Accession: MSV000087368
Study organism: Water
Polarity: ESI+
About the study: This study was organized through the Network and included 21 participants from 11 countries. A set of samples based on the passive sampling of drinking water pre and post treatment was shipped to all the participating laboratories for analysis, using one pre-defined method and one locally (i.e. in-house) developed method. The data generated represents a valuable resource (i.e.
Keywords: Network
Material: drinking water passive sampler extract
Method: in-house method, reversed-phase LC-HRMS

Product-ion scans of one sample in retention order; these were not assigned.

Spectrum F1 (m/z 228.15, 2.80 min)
# large (> 10 %)
56.0485, 60.0428, 74.0600, 86.0592, 88.0383, 102.0522, 114.0535, 116.0684, 116.0745, 132.0633, 140.0007, 160.0588, 184.9976
# small (≤ 10 %)
56.9634, 84.9583, 88.0357, 98.9741, 185.0033

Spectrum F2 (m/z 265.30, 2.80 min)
# large (> 10 %)
56.0485, 88.0383, 114.0505, 114.0535, 132.0601, 132.0650, 132.0682, 160.0588, 160.0659, 176.8797, 184.9938, 184.9976, 203.9733, 219.9832, 257.0686, 257.0731
# small (≤ 10 %)
88.0409, 130.0848

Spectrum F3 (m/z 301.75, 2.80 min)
# large (> 10 %)
74.0588, 86.0592, 114.0535, 132.0650, 133.0671, 160.0588, 161.0639
# small (≤ 10 %)
56.0485, 60.0439, 87.0623, 88.0383, 102.0536, 115.0573, 134.0682, 162.0632

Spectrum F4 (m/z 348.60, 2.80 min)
# large (> 10 %)
163.0530, 181.0623, 204.0215, 207.0425, 225.0532, 251.0315, 269.0448, 279.0565, 287.0540, 331.0484, 337.0603
# small (≤ 10 %)
128.0004, 132.0020, 203.0741, 291.0255, 338.0611, 339.0349, 339.0401

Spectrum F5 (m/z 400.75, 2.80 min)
# large (> 10 %)
207.0445, 225.0553, 268.9988, 269.0057, 269.0402, 287.0540, 331.0433, 355.0026, 375.0097, 393.0563
# small (≤ 10 %)
207.0405, 269.0471, 353.0241, 356.0085, 368.9904, 373.0087, 373.0168, 393.0507

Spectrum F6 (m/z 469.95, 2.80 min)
# large (> 10 %)
160.0588, 293.0961, 315.0742, 337.0551, 353.0241, 354.0325, 354.9999, 359.0399, 361.0192, 375.0097, 390.9743, 466.9529
# small (≤ 10 %)
132.0633, 291.0208, 317.0585, 368.9931, 396.9878, 401.0091

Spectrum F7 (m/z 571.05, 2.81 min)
# large (> 10 %)
287.0540, 331.0433
# small (≤ 10 %)
269.0448, 315.0767, 332.0453, 333.0489, 337.0603, 353.0268, 361.0218, 515.0411, 515.5319, 527.0196

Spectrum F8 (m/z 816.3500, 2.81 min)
# large (> 10 %)
315.0792, 645.1052, 645.1124, 647.0929, 661.0812, 662.0851, 667.0941, 669.0717, 669.0790, 683.0559, 683.0632, 685.0386, 685.0460, 689.0754, 691.0596, 699.0319, 705.0394, 705.0468

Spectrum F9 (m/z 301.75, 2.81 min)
# large (> 10 %)
56.0485, 74.0588, 86.0592, 114.0535, 132.0650, 133.0671, 160.0605, 161.0621
# small (≤ 10 %)
60.0439, 87.0623, 88.0383, 102.0536, 104.0689, 115.0558, 134.0682, 162.0632

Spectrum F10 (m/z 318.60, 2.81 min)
# large (> 10 %)
182.0403, 239.0617, 257.0731, 315.0618, 315.0792, 315.0842, 315.0917, 315.1091, 316.0518, 316.0643, 316.0743, 316.0793, 316.0893, 317.0810
# small (≤ 10 %)
132.0633, 154.0089, 258.0780, 317.0659

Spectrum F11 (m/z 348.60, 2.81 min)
# large (> 10 %)
128.0004, 132.0020, 163.0530, 181.0604, 181.0642, 203.0741, 204.0235, 207.0425, 225.0532, 251.0315, 269.0425, 279.0565, 287.0540, 331.0458, 337.0577, 338.0637, 339.0401
# small (≤ 10 %)
149.9814

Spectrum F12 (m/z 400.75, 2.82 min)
# large (> 10 %)
225.0490, 269.0011, 269.0448, 287.0492, 331.0433, 355.0026, 373.0087, 375.0070, 393.0563
# small (≤ 10 %)
181.0623, 207.0364, 311.0130, 353.0189, 356.0005, 357.0396, 361.0165, 368.9931, 381.0229

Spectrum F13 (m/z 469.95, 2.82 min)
# large (> 10 %)
132.0633, 160.0588, 293.0937, 337.0551, 337.0655, 353.0268, 354.9973, 359.0426, 361.0192, 368.9931, 375.0070, 466.9589
# small (≤ 10 %)
315.0767, 317.0560, 331.0433, 354.0272, 390.9799, 401.0063

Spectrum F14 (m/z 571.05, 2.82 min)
# large (> 10 %)
287.0563, 331.0433, 332.0453
# small (≤ 10 %)
160.0552, 225.0553, 269.0425, 315.0692, 316.0768, 335.0400, 337.0629, 361.0165, 515.0380, 515.5447, 527.0164, 534.0041

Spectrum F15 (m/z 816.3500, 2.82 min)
# large (> 10 %)
315.0792, 353.0241, 645.1052, 647.0929, 661.0812, 662.0851, 667.0941, 667.1013, 669.0753, 683.0559, 683.0632, 685.0386, 685.0460, 689.0754, 691.0522, 691.0596, 699.0319, 705.0431

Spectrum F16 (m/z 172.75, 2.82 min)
# large (> 10 %)
56.0485, 56.9645, 60.0439, 70.0632, 74.0588, 81.9941, 84.9583, 86.0592, 88.0383, 102.0536, 112.0221, 114.0535, 125.9849, 132.0634
# small (≤ 10 %)
97.9655, 139.0852, 140.0007, 166.0243

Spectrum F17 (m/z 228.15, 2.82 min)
# large (> 10 %)
56.0485, 56.9645, 60.0439, 74.0588, 86.0565, 86.0592, 88.0383, 102.0536, 114.0535, 116.0684, 132.0634, 139.9990, 160.0588, 184.9957, 184.9995
# small (≤ 10 %)
81.9941, 98.9727, 98.9755

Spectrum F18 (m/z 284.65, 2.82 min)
# large (> 10 %)
56.0485, 60.0439, 74.0588, 86.0592, 86.0618, 88.0383, 102.0536, 114.0535, 132.0698, 160.0605, 160.0641, 160.0694, 160.0730
# small (≤ 10 %)
104.0689, 115.0558, 133.0671, 161.0621, 247.0922

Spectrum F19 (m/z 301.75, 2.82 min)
# large (> 10 %)
56.0485, 74.0588, 86.0592, 114.0535, 132.0650, 133.0671, 160.0605, 161.0621
# small (≤ 10 %)
60.0439, 87.0623, 88.0383, 102.0536, 104.0703, 115.0573, 134.0682, 162.0632, 294.1016

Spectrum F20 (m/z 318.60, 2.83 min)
# large (> 10 %)
182.0403, 239.0639, 257.0732, 315.0792, 315.0842, 315.0892, 315.0942, 315.1041, 315.1091, 316.0618, 316.0668, 316.0793, 317.0810
# small (≤ 10 %)
154.0107, 315.0543, 316.0518, 316.0893, 317.0710

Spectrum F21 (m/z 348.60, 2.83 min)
# large (> 10 %)
128.0004, 163.0530, 181.0642, 204.0235, 207.0425, 225.0511, 251.0315, 269.0448, 279.0542, 287.0540, 331.0458, 337.0603
# small (≤ 10 %)
124.0057, 132.0004, 203.0741, 291.0232, 338.0663, 339.0375

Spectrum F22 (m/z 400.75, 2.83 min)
# large (> 10 %)
207.0405, 225.0532, 269.0011, 269.0448, 287.0516, 331.0433, 355.0026, 356.0111, 375.0070, 393.0591
# small (≤ 10 %)
181.0623, 251.0337, 311.0106, 353.0268, 357.0370, 368.9904, 373.0141, 385.0316

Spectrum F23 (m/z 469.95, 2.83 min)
# large (> 10 %)
132.0634, 160.0570, 293.0985, 337.0603, 353.0268, 354.0325, 354.9973, 359.0399, 361.0192, 375.0070, 466.9529
# small (≤ 10 %)
291.0232, 315.0717, 317.0585, 368.9904, 376.0136, 390.9716, 401.0175

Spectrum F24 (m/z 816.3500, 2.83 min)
# large (> 10 %)
315.0792, 353.0268, 645.1088, 647.0929, 648.1003, 661.0848, 662.0887, 667.0941, 669.0754, 683.0669, 685.0386, 685.0460, 689.0792, 691.0522, 691.0596, 699.0356, 705.0394, 705.0468

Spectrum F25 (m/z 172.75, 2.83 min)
# large (> 10 %)
56.0485, 56.9645, 60.0428, 70.0644, 74.0588, 81.9941, 84.9583, 86.0592, 88.0383, 102.0536, 112.0221, 114.0520, 114.0550, 125.9849, 132.0650, 139.0852
# small (≤ 10 %)
102.0565, 125.9880

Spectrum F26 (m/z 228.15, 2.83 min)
# large (> 10 %)
56.0485, 74.0576, 86.0592, 102.0536, 114.0535, 116.0684, 132.0650, 139.9990, 160.0588, 184.9976
# small (≤ 10 %)
56.9634, 60.0418, 60.0439, 81.9967, 88.0396, 98.9713, 98.9741, 133.0655

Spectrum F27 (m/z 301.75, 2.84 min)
# large (> 10 %)
56.0485, 74.0588, 86.0592, 114.0535, 132.0650, 133.0671, 160.0605, 161.0621
# small (≤ 10 %)
60.0439, 87.0623, 88.0383, 102.0536, 104.0689, 115.0573, 134.0699, 162.0632, 294.0992

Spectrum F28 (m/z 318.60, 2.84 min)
# large (> 10 %)
182.0422, 239.0617, 257.0732, 315.0618, 315.0817, 315.0992, 315.1041, 315.1116, 316.0643, 316.0693, 316.0768, 317.0810
# small (≤ 10 %)
132.0650, 138.0507, 154.0107, 315.0518, 316.0518, 316.0943

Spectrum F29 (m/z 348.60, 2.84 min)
# large (> 10 %)
128.0020, 132.0004, 163.0530, 181.0623, 203.0761, 204.0215, 207.0425, 225.0532, 251.0337, 269.0448, 279.0565, 287.0540, 331.0484, 337.0603
# small (≤ 10 %)
124.0041, 124.0072, 338.0637, 339.0375

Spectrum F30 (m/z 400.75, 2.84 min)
# large (> 10 %)
207.0425, 225.0532, 269.0011, 269.0425, 287.0587, 331.0407, 355.0052, 356.0085, 375.0097, 393.0563
# small (≤ 10 %)
181.0623, 251.0360, 311.0106, 357.0290, 357.0396, 368.9904, 373.0168, 385.0316

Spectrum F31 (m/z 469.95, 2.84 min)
# large (> 10 %)
160.0605, 293.0961, 337.0577, 337.0629, 353.0189, 353.0268, 355.0052, 355.0105, 359.0346, 359.0426, 361.0138, 361.0192, 375.0070, 375.0124, 375.0206, 466.9559
# small (≤ 10 %)
354.0298, 359.0506

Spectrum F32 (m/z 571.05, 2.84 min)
# large (> 10 %)
287.0563, 315.0742, 331.0458
# small (≤ 10 %)
160.0641, 225.0511, 269.0448, 316.0718, 317.0685, 332.0479, 333.0438, 335.0400, 337.0629, 361.0138, 515.0348, 515.5383, 527.0196

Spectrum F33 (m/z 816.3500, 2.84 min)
# large (> 10 %)
315.0767, 315.0817, 645.1052, 645.1124, 647.0964, 661.0848, 662.0851, 667.0869, 667.0941, 669.0754, 669.0826, 683.0632, 685.0350, 685.0424, 691.0596, 699.0394, 705.0431, 705.0543

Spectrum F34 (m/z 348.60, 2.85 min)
# large (> 10 %)
127.9987, 128.0019, 132.0003, 163.0528, 181.0621, 204.0233, 207.0423, 225.0530, 251.0313, 269.0446, 279.0563, 287.0561, 331.0481, 337.0600, 339.0398
# small (≤ 10 %)
203.0759, 338.0659, 339.0346

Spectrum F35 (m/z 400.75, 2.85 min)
# large (> 10 %)
207.0403, 225.0551, 269.0054, 269.0446, 287.0537, 331.0455, 355.0049, 356.0002, 373.0111, 375.0066, 393.0559
# small (≤ 10 %)
181.0640, 251.0335, 311.0078, 339.0243, 350.0231, 353.0238, 375.0420

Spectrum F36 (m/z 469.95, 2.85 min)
# large (> 10 %)
160.0586, 293.1006, 353.0264, 354.0295, 355.0075, 359.0396, 375.0093, 466.9585
# small (≤ 10 %)
132.0632, 291.0277, 315.0789, 317.0582, 337.0574, 361.0108, 368.9928, 376.0078, 390.9767, 401.0003

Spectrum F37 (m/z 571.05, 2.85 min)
# large (> 10 %)
287.0513, 331.0455
# small (≤ 10 %)
225.0551, 269.0423, 287.0561, 315.0615, 315.0689, 332.0450, 332.0501, 333.0537, 335.0346, 337.0497, 337.0548, 337.0600, 337.0652, 515.0311, 515.0375

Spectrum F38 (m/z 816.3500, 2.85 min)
# large (> 10 %)
315.0789, 353.0264, 645.1046, 647.0958, 648.0962, 661.0842, 662.0881, 667.0898, 667.0970, 669.0747, 683.0626, 685.0453, 689.0785, 691.0552, 691.0626, 699.0350, 705.0461
# small (≤ 10 %)
713.0386

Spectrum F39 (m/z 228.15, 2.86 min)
# large (> 10 %)
56.0484, 74.0587, 86.0578, 88.0382, 102.0536, 114.0534, 116.0683, 116.0713, 132.0648, 160.0586, 185.0013
# small (≤ 10 %)
56.9644, 60.0439, 60.0460, 72.0799, 81.9953, 140.0005, 184.9974

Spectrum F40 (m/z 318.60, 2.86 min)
# large (> 10 %)
182.0420, 239.0637, 257.0751, 315.0839, 315.0988, 316.0515, 316.0640, 316.0790, 317.0807
# small (≤ 10 %)
132.0648, 137.1037, 138.0506, 154.0105, 183.0454, 258.0778, 315.0540, 316.0465, 316.0940

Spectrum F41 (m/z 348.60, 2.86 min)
# large (> 10 %)
128.0019, 163.0528, 181.0640, 204.0233, 207.0443, 225.0551, 251.0335, 269.0446, 279.0516, 287.0537, 331.0455, 337.0600, 339.0398
# small (≤ 10 %)
124.0055, 132.0003, 137.0363, 203.0759, 338.0608

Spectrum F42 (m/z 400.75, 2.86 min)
# large (> 10 %)
207.0423, 225.0572, 269.0054, 269.0446, 287.0513, 331.0430, 355.0023, 356.0028, 373.0138
# small (≤ 10 %)
181.0621, 251.0313, 311.0127, 332.0450, 339.0269, 353.0211, 357.0287, 375.0148, 393.0531

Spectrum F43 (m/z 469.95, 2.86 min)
# large (> 10 %)
160.0604, 293.1006, 353.0264, 354.9996, 359.0343, 361.0188, 375.0093, 466.9554
# small (≤ 10 %)
182.0439, 247.0368, 317.0532, 331.0506, 337.0626, 354.0269, 368.9901, 376.0105, 390.9767, 401.0059

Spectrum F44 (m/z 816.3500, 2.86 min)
# large (> 10 %)
315.0814, 353.0238, 645.1118, 647.0958, 648.0926, 648.0997, 661.0842, 662.0845, 662.0917, 667.0934, 667.1007, 669.0674, 669.0747, 683.0626, 685.0417, 685.0490, 691.0552, 699.0350

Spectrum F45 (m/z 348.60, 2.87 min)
# large (> 10 %)
124.0070, 128.0002, 163.0527, 181.0620, 204.0211, 207.0441, 225.0528, 251.0333, 269.0443, 279.0561, 287.0511, 287.0558, 331.0453, 337.0597, 339.0395
# small (≤ 10 %)
132.0002, 195.0423, 203.0737

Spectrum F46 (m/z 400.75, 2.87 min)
# large (> 10 %)
207.0421, 225.0507, 268.9983, 269.0052, 269.0351, 269.0421, 287.0511, 331.0453, 355.0020, 356.0025, 393.0611
# small (≤ 10 %)
207.0482, 269.0490, 311.0125, 332.0447, 373.0162, 375.0063, 393.0528

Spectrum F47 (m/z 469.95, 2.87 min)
# large (> 10 %)
160.0585, 293.0908, 337.0571, 353.0235, 354.0292, 355.0020, 359.0420, 361.0158, 375.0063, 466.9581
# small (≤ 10 %)
132.0631, 182.0418, 291.0226, 315.0712, 317.0604, 331.0453, 368.9898, 375.9993

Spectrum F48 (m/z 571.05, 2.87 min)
# large (> 10 %)
287.0534, 331.0453
# small (≤ 10 %)
225.0528, 269.0421, 315.0687, 316.0663, 317.0579, 332.0396, 333.0509, 335.0369, 337.0520, 515.0338, 527.0090

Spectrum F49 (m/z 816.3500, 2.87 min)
# large (> 10 %)
315.0762, 353.0235, 645.1005, 645.1077, 647.0917, 648.0956, 661.0801, 662.0839, 662.0911, 667.0892, 669.0742, 683.0620, 685.0411, 691.0510, 691.0583, 699.0307, 705.0418
# small (≤ 10 %)
689.0742

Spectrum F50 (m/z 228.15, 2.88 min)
# large (> 10 %)
56.0484, 74.0587, 86.0577, 86.0616, 88.0381, 102.0535, 114.0533, 116.0697, 132.0647, 160.0585
# small (≤ 10 %)
56.9633, 60.0427, 60.0449, 74.0635, 133.0653, 184.9973, 185.0011, 188.0786

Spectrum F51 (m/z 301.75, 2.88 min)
# large (> 10 %)
56.0484, 74.0587, 86.0590, 88.0381, 114.0533, 132.0647, 133.0669, 160.0603, 161.0618
# small (≤ 10 %)
60.0438, 87.0621, 102.0535, 104.0687, 115.0571, 134.0680, 162.0647, 293.0956, 294.0987

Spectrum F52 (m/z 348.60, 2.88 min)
# large (> 10 %)
124.0039, 128.0002, 137.0362, 163.0527, 181.0639, 204.0231, 207.0421, 225.0528, 243.0654, 251.0288, 251.0333, 269.0443, 279.0537, 287.0534, 331.0453, 337.0597, 339.0395
# small (≤ 10 %)
151.0524

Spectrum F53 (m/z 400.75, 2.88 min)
# large (> 10 %)
207.0421, 225.0507, 269.0029, 269.0443, 287.0511, 331.0427, 354.9993, 373.0135, 393.0528
# small (≤ 10 %)
181.0639, 251.0333, 311.0100, 332.0499, 339.0240, 356.0025, 357.0363, 375.0063, 375.0417

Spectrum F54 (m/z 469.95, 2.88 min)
# large (> 10 %)
160.0585, 293.0932, 337.0545, 353.0235, 354.9967, 359.0366, 375.0117, 466.9520
# small (≤ 10 %)
132.0631, 182.0399, 291.0250, 315.0762, 317.0529, 331.0453, 354.0318, 361.0185, 368.9871, 401.0027

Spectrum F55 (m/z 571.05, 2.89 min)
# large (> 10 %)
287.0558, 331.0427
# small (≤ 10 %)
225.0507, 269.0421, 315.0662, 316.0638, 317.0604, 332.0447, 335.0369, 337.0494, 515.0338

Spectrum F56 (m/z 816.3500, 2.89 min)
# large (> 10 %)
315.0786, 353.0235, 645.1077, 647.0953, 648.0885, 648.0956, 661.0837, 662.0875, 667.0892, 667.1002, 669.0742, 683.0620, 685.0448, 691.0583, 699.0307, 705.0418
# small (≤ 10 %)
689.0742, 705.0530

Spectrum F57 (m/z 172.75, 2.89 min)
# large (> 10 %)
56.0485, 56.9645, 60.0439, 70.0644, 74.0588, 81.9954, 84.9583, 86.0591, 88.0369, 102.0536, 112.0221, 114.0535, 125.9864, 132.0649
# small (≤ 10 %)
58.0643, 97.0754, 139.0835, 139.0868

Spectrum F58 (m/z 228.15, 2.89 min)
# large (> 10 %)
56.0485, 74.0588, 86.0591, 88.0383, 102.0536, 114.0535, 116.0684, 116.0714, 132.0649, 160.0605
# small (≤ 10 %)
56.9634, 60.0417, 60.0439, 70.0644, 133.0671, 133.0703, 184.9995, 189.0833

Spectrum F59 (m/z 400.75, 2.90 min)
# large (> 10 %)
207.0424, 225.0531, 269.0056, 269.0447, 287.0562, 331.0457, 355.0024, 373.0113, 393.0561
# small (≤ 10 %)
163.0493, 181.0603, 251.0359, 311.0104, 332.0478, 356.0057, 357.0289, 375.0068, 385.0314

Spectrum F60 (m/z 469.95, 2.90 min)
# large (> 10 %)
160.0587, 293.1008, 317.0583, 353.0240, 354.0270, 355.0024, 359.0371, 361.0217, 375.0068, 466.9557
# small (≤ 10 %)
132.0633, 182.0459, 291.0278, 315.0691, 331.0406, 337.0550, 368.9930, 401.0033

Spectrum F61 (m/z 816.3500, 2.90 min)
# large (> 10 %)
315.0791, 353.0293, 645.1050, 647.0962, 648.0965, 661.0810, 662.0884, 667.0974, 669.0787, 683.0629, 685.0421, 685.0494, 691.0593, 699.0391
# small (≤ 10 %)
353.0240, 667.1047, 705.0428, 713.0389

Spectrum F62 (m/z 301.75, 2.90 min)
# large (> 10 %)
56.0485, 60.0439, 74.0588, 86.0591, 88.0383, 102.0536, 114.0535, 132.0649, 133.0671, 160.0605, 160.0640, 161.0620
# small (≤ 10 %)
87.0622, 104.0689, 115.0572, 134.0682, 162.0613, 162.0649

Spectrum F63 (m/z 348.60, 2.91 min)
# large (> 10 %)
124.0056, 128.0004, 132.0004, 151.0526, 163.0529, 181.0622, 195.0425, 204.0254, 207.0424, 225.0531, 251.0314, 251.0359, 269.0424, 279.0541, 287.0538, 331.0482, 337.0602, 339.0400

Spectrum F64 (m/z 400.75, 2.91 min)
# large (> 10 %)
207.0444, 225.0531, 269.0010, 269.0378, 269.0470, 287.0538, 331.0432, 354.9998, 356.0057, 373.0086
# small (≤ 10 %)
163.0511, 251.0314, 311.0129, 332.0478, 353.0213, 375.0096, 385.0287, 393.0617

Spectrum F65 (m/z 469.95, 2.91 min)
# large (> 10 %)
132.0633, 160.0587, 353.0240, 354.0323, 355.0051, 359.0318, 359.0424, 361.0190, 375.0096, 466.9648
# small (≤ 10 %)
182.0402, 291.0278, 293.0912, 317.0583, 337.0627, 353.0477, 376.0052, 401.0033

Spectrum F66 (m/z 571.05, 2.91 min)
# large (> 10 %)
287.0538, 315.0691, 331.0457, 332.0478
# small (≤ 10 %)
269.0378, 269.0424, 269.0493, 287.0657, 316.0642, 316.0717, 317.0608, 337.0550, 515.0377

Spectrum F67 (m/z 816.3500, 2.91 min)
# large (> 10 %)
315.0791, 645.1050, 645.1121, 647.0926, 648.0894, 648.0965, 661.0846, 662.0884, 667.0865, 667.0974, 669.0751, 683.0593, 683.0666, 685.0384, 691.0482, 691.0593, 699.0353
# small (≤ 10 %)
353.0266

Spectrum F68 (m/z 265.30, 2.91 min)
# large (> 10 %)
74.0576, 114.0535, 132.0633, 160.0587
# small (≤ 10 %)
60.0417, 86.0565, 86.0604, 88.0382, 102.0536, 114.0505, 114.0580, 130.0831, 130.0879, 133.0687, 161.0584, 161.0638, 257.0730, 257.0797

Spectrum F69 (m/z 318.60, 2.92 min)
# large (> 10 %)
182.0421, 239.0638, 257.0730, 315.0815, 315.0890, 315.0990, 315.1040, 316.0616, 316.0667, 316.0816, 317.0708, 317.0783
# small (≤ 10 %)
132.0649, 138.0506, 154.0106, 258.0756, 316.0492, 316.0941

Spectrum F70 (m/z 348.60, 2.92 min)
# large (> 10 %)
124.0056, 128.0019, 163.0529, 181.0641, 195.0425, 204.0234, 204.0274, 207.0424, 225.0552, 243.0657, 251.0336, 269.0447, 279.0564, 287.0562, 331.0457, 337.0627, 339.0373, 339.0425

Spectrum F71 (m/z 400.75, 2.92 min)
# large (> 10 %)
207.0424, 225.0510, 269.0009, 269.0447, 287.0514, 331.0431, 355.0024, 356.0003
# small (≤ 10 %)
181.0603, 251.0358, 311.0128, 332.0426, 339.0192, 357.0368, 373.0085, 375.0095, 375.0367, 393.0588

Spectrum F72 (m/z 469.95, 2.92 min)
# large (> 10 %)
132.0633, 160.0587, 182.0402, 293.0935, 317.0533, 337.0575, 353.0239, 354.0270, 355.0024, 359.0397, 361.0190, 368.9956, 375.0095, 401.0032, 466.9617
# small (≤ 10 %)
269.0493, 291.0206, 376.0106

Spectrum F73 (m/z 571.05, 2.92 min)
# large (> 10 %)
287.0538, 331.0431
# small (≤ 10 %)
225.0531, 269.0447, 315.0691, 316.0691, 332.0477, 335.0321

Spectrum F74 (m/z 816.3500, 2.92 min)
# large (> 10 %)
645.1013, 647.0925, 648.0928, 648.1000, 661.0845, 662.0847, 662.0956, 669.0750, 683.0591, 685.0419, 691.0518, 691.0592, 691.0666, 699.0316, 699.0389
# small (≤ 10 %)
315.0790, 667.0901, 667.0974
